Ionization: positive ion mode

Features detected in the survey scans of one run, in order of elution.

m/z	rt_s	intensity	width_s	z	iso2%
1215.203	217	6.9e1	2	-	-
634.542	217	1.2e1	4	-	-
130.160	218	3.1e1	3	-	-
598.137	218	1.8e1	3	-	-
629.120	218	1.6e1	4	-	-
694.062	218	2.4e1	4	-	-
439.180	219	3.8e1	3	-	-
111.018	219	2.4e1	6	-	-
295.162	220	6.6e1	3	-	-
520.038	220	1.2e1	3	-	-
444.207	221	3.4e1	3	-	-
565.145	221	1.9e1	6	-	-
209.150	221	2.6e1	2	-	-
293.115	222	4.1e1	3	-	-
263.138	222	3.1e1	5	-	-
147.042	223	2.8e1	3	-	-
401.153	223	5.0e1	3	-	-
743.199	224	5.3e1	2	-	-
744.181	224	2.4e1	3	-	-
111.016	225	2.0e1	13	-	-
130.006	225	1.5e1	8	-	-
128.954	226	3.6e1	4	-	-
186.955	226	2.4e1	11	-	-
407.168	226	1.7e1	4	-	-
111.984	226	1.8e1	3	-	-
159.102	227	1.3e1	6	-	-
332.225	228	2.3e1	3	-	-
405.169	228	1.4e1	5	-	-
607.594	229	4.8e1	5	-	-
609.100	229	3.8e1	4	-	-
724.041	229	1.8e1	4	-	-
614.132	229	6.2e1	4	-	-
603.126	229	5.8e1	3	-	-
597.142	229	5.7e1	5	1	-
680.061	229	5.3e1	6	-	-
675.084	229	2.4e1	4	-	-
158.000	229	2.3e1	4	-	-
565.132	229	1.8e1	4	-	-
683.061	229	1.7e1	4	-	-
1219.212	229	1.6e1	4	-	-
